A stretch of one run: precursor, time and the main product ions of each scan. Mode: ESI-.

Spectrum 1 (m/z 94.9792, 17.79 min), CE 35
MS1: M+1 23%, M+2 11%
ProductMz | 76.9686 | 94.9792
height | 100 | 64

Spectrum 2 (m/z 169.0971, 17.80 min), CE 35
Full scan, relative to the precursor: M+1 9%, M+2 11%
ProductMz | 71.0123 | 142.1227 | 169.0971
height | 7 | 12 | 100

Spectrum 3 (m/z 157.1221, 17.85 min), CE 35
ProductMz | 60.9916 | 66.0126 | 74.9924 | 75.9930 | 90.9700 | 94.9792 | 104.8777 | 113.0594 | 139.0755 | 157.1223
height | 5 | 3 | 100 | 14 | 30 | 4 | 4 | 5 | 4 | 74

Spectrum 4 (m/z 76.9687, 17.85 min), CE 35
ProductMz | 57.0051 | 58.6702 | 59.9839 | 76.9686
height | 1 | 1 | 1 | 100

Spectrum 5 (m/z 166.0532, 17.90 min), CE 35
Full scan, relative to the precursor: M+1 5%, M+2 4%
ProductMz | 68.9943 | 79.9559 | 80.9637 | 122.0314 | 122.9663 | 140.9768 | 166.0531
height | 16 | 32 | 3 | 1 | 1 | 1 | 100

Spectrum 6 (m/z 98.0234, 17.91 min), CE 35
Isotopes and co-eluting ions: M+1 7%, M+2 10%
ProductMz | 54.2479 | 54.4012 | 59.1988 | 60.1781 | 60.4511 | 60.9917 | 66.3339 | 82.8618 | 98.0233
height | 4 | 4 | 5 | 5 | 4 | 7 | 4 | 5 | 100

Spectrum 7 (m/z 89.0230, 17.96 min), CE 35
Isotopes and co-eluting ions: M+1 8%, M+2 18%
ProductMz | 59.0125 | 66.9444 | 73.0099 | 89.0230
height | 4 | 3 | 4 | 100

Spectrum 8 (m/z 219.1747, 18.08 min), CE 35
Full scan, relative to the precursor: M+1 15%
ProductMz | 219.0807 | 219.1173 | 219.1748 | 219.2113 | 219.2171 | 219.2568
height | 1 | 1 | 100 | 1 | 1 | 1

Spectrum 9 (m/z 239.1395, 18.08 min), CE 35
ProductMz | 72.9682 | 74.9923 | 126.0910 | 156.9409 | 157.9395 | 172.9159 | 200.9304 | 220.8864 | 223.0278 | 239.1390
height | 8 | 12 | 30 | 100 | 7 | 40 | 6 | 7 | 34 | 14

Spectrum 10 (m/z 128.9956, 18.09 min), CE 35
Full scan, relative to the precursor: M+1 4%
ProductMz | 57.0331 | 58.9925 | 60.0787 | 68.9944 | 85.0281 | 128.9956
height | 3 | 71 | 3 | 64 | 8 | 100

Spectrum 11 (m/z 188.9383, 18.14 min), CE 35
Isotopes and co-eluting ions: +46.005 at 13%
ProductMz | 56.9945 | 59.9838 | 74.0950 | 89.8981 | 114.9636 | 147.9929 | 148.9608 | 156.0487 | 188.9383
height | 57 | 6 | 4 | 4 | 17 | 5 | 17 | 5 | 100

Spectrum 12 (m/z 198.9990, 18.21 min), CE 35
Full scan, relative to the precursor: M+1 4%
ProductMz | 58.9925 | 60.9916 | 68.9944 | 90.9699 | 128.9955 | 129.0158 | 130.9915 | 146.9862 | 154.9586
height | 24 | 10 | 24 | 2 | 100 | 2 | 2 | 13 | 10

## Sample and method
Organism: Mus musculus
Mass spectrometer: Thermo Q Exactive Orbitrap
Preparation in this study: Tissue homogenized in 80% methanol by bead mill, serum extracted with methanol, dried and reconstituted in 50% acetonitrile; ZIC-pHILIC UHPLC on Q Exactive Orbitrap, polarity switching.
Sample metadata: health: normal pregnancy (euglycemic); time: embryonic day 18; material: fetal brain; genotype: wild type dam; treatment: 13C-glucose infusion of dam for 3 hours
Data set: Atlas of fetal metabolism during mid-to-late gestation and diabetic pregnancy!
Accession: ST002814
